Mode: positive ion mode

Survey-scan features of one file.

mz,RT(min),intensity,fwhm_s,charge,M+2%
158.963,0.32,5.6e1,4,-,-
223.988,0.70,3.1e2,4,-,-
112.006,0.70,2.2e2,4,-,-
128.020,0.70,1.5e2,4,-,-
114.987,0.70,1.2e2,4,-,-
641.878,0.70,1.0e2,2,-,-
638.888,0.70,9.9e1,3,-,-
384.928,0.70,8.3e1,2,-,-
202.973,0.70,8.1e1,3,-,-
201.972,0.70,5.6e1,4,-,-
110.001,0.71,7.2e2,3,-,-
182.961,0.71,2.7e2,4,-,-
111.010,0.71,2.4e2,4,-,-
140.961,0.71,2.0e2,5,-,-
200.971,0.71,1.9e2,2,-,-
129.039,0.71,1.7e2,5,-,-
213.915,0.71,1.6e2,4,-,-
225.987,0.71,1.2e2,4,-,-
640.883,0.71,1.1e2,3,-,-
382.928,0.71,1.0e2,4,-,-
184.961,0.71,9.5e1,3,-,-
243.020,0.71,8.7e1,4,-,-
639.874,0.71,8.2e1,4,-,-
669.836,0.71,7.5e1,3,-,-
670.841,0.71,6.4e1,3,-,-
383.930,0.71,5.8e1,4,-,-
410.924,0.71,5.6e1,3,-,-
268.946,0.72,9.5e1,4,-,-
151.035,0.72,9.0e1,4,-,-
112.968,0.72,7.1e1,4,-,-
183.965,0.72,7.1e1,4,-,-
442.798,0.77,3.0e2,3,-,-
794.615,0.77,1.7e2,3,-,-
610.720,0.77,1.3e2,3,-,-
444.796,0.77,1.2e2,3,-,-
780.632,0.77,9.4e1,2,-,-
358.833,0.77,9.2e1,3,-,-
1030.520,0.77,9.0e1,2,-,-
1040.510,0.77,7.0e1,3,-,-
1198.443,0.77,5.9e1,3,1,-
526.756,0.78,3.9e2,3,-,-
274.875,0.78,2.6e2,3,-,-
528.752,0.78,1.9e2,3,-,-
546.721,0.78,1.6e2,3,-,-
878.581,0.78,1.5e2,3,-,-
712.653,0.78,1.3e2,2,-,-
291.854,0.78,1.2e2,3,-,-
1050.502,0.78,8.8e1,4,-,-
1208.453,0.78,5.8e1,4,-,-
290.843,0.79,2.7e3,3,-,-
206.878,0.79,1.6e3,2,-,-
542.727,0.79,1.2e3,3,-,-
122.922,0.79,9.7e2,3,-,-
458.767,0.79,9.5e2,3,-,-
292.845,0.79,9.3e2,3,-,-
544.728,0.79,6.6e2,4,-,-
208.884,0.79,5.0e2,3,-,-
460.765,0.79,4.5e2,3,-,-
632.652,0.79,2.5e2,2,-,-
626.690,0.79,2.2e2,3,-,-
124.923,0.79,2.0e2,3,-,-
374.809,0.79,2.0e2,3,-,-
962.534,0.79,1.4e2,3,-,-
294.845,0.79,1.3e2,3,-,-
964.532,0.79,1.2e2,3,-,-
968.499,0.79,1.1e2,2,-,-
190.912,0.79,1.0e2,3,-,-
462.764,0.79,9.8e1,3,-,-
696.687,0.79,7.1e1,3,-,-
702.634,0.79,6.8e1,3,-,-
1288.370,0.79,6.1e1,3,-,-
718.612,0.79,1.9e2,3,-,-
1005.510,0.79,5.9e1,3,-,-
1092.457,0.79,5.7e1,3,-,-
208.972,0.81,7.1e2,2,-,-
212.847,0.81,5.1e2,2,-,-
104.100,0.82,6.6e2,2,-,-
171.018,0.82,4.5e2,2,-,-
185.032,0.82,2.7e2,2,-,-
484.711,0.82,1.6e2,2,-,-
105.111,0.82,9.0e1,2,-,-
147.075,0.83,3.8e2,4,-,-
174.893,0.83,2.4e2,3,-,-
184.073,0.83,1.8e2,3,-,-
134.047,0.83,7.7e1,5,-,-
298.992,0.83,6.3e1,3,-,-
448.754,0.83,6.0e1,5,-,-
186.018,0.84,5.8e1,4,-,-
258.113,0.85,1.2e2,4,-,-
104.070,0.85,1.8e2,2,-,-
102.054,0.85,1.0e2,3,-,-
149.065,0.85,6.2e1,3,-,-
177.062,0.86,5.7e1,3,-,-
219.026,0.88,1.6e2,4,-,-
455.114,0.89,4.1e2,2,-,-
138.052,0.90,3.4e2,2,-,-
457.112,0.90,6.1e1,2,-,-
263.014,0.92,4.3e2,8,-,-
116.068,0.92,3.9e2,3,-,-
247.045,0.92,7.1e1,3,-,-
543.130,0.94,6.4e2,3,1,15
382.080,0.94,6.4e2,4,-,-
383.079,0.94,4.8e2,4,-,-
335.061,0.94,3.8e2,2,-,-
343.125,0.94,2.5e2,2,-,-
490.180,0.94,1.6e2,4,1,-
1065.311,0.94,1.4e2,3,1,-
783.213,0.94,1.3e2,3,-,-
261.037,0.94,1.2e2,4,-,-
685.237,0.94,1.1e2,2,-,-
1407.424,0.94,1.0e2,3,-,-
739.162,0.94,7.8e1,4,-,-
441.097,0.94,7.4e1,3,-,-
325.108,0.95,4.7e2,3,1,-
723.192,0.95,3.5e2,4,1,-
127.038,0.95,2.7e2,4,-,-
276.119,0.95,2.2e2,4,-,-
145.049,0.95,1.7e2,2,-,-
738.148,0.95,1.6e2,4,-,-
123.055,0.95,1.2e2,2,-,-
163.060,0.95,1.1e2,3,-,-
277.106,0.95,9.4e1,3,-,-
712.195,0.95,8.7e1,2,1,-
576.100,0.95,8.0e1,4,-,-
476.160,0.95,7.0e1,3,-,-
558.087,0.95,6.9e1,3,1,-
541.134,0.95,6.5e1,4,2,-
666.174,0.95,5.9e1,4,-,-
348.067,0.96,6.8e2,2,-,-
349.075,0.96,1.3e2,2,-,-
484.115,0.96,1.1e2,2,-,-
514.129,0.96,6.8e1,2,-,-
517.008,0.99,8.7e1,4,-,-
118.085,1.29,1.4e2,4,-,-
277.029,1.30,6.6e1,4,-,-
146.092,1.30,6.1e1,2,-,-
185.007,1.35,8.7e1,5,-,-
133.031,1.42,8.7e1,5,-,-
150.057,1.43,1.3e2,5,-,-
337.089,1.48,2.1e2,2,2,-
169.013,1.48,1.7e2,4,-,-
242.991,1.48,1.0e2,4,-,-
449.971,1.48,7.9e1,2,-,-
438.980,1.49,2.1e2,4,-,-
111.009,1.49,7.2e1,3,-,-
393.981,1.50,2.8e2,4,1,-
437.970,1.50,2.3e2,3,-,-
139.001,1.50,2.2e2,4,1,-
129.017,1.50,2.1e2,3,-,-
111.006,1.50,5.9e1,5,-,-
322.085,1.51,6.9e1,6,2,-
141.958,1.56,6.5e1,7,-,-
322.086,1.68,9.8e1,6,-,-
322.083,1.73,1.1e2,9,-,-
330.058,1.81,7.7e1,4,-,-
332.134,1.83,1.3e2,3,-,-
113.033,1.83,9.2e1,4,-,-
182.076,1.87,5.9e2,3,-,-
123.044,1.87,7.1e1,3,-,-
165.051,1.88,4.0e2,2,1,-
307.077,1.88,3.2e2,4,2,-
613.159,1.88,2.3e2,3,1,-
136.074,1.88,2.2e2,3,1,-
183.085,1.88,8.3e1,3,-,-
484.111,1.88,7.9e1,6,-,-
147.043,1.88,7.5e1,3,-,-
101.024,1.89,1.2e2,4,-,-
408.001,1.89,9.4e1,2,-,-
348.069,1.95,2.3e2,2,-,-
136.061,1.98,2.3e2,2,1,-
269.110,1.98,2.2e2,3,1,-
132.096,2.04,5.8e2,2,-,-
152.055,2.05,8.8e1,3,-,-
133.105,2.05,6.1e1,3,-,-
346.114,2.11,7.7e1,3,-,-
261.145,2.18,7.6e1,3,-,-
141.959,2.26,7.9e1,100,-,-
113.964,2.33,5.9e1,45,-,-
120.074,2.55,6.5e2,2,-,-
167.090,2.55,1.6e2,3,-,-
121.083,2.55,1.2e2,3,-,-
220.118,2.71,2.0e2,2,-,-
219.134,2.73,1.1e2,3,-,-
233.149,2.85,6.2e1,2,-,-
475.177,2.92,7.6e1,3,-,-
113.965,3.04,6.4e1,45,-,-
501.111,3.05,6.8e1,3,-,-
449.200,3.13,5.9e1,5,-,-
188.066,3.20,5.1e2,3,-,-
205.095,3.20,2.2e2,3,-,-
189.073,3.20,1.1e2,2,-,-
561.245,3.26,1.2e2,3,-,-
158.961,3.29,9.4e1,78,-,-
231.170,3.34,1.1e2,3,-,-
158.962,3.51,8.7e1,39,-,-
113.965,3.51,6.4e1,67,-,-
581.144,3.60,3.2e3,3,1,8
580.138,3.61,6.4e1,3,-,-
141.956,3.64,6.4e1,5,-,-
141.959,3.75,7.2e1,31,-,-
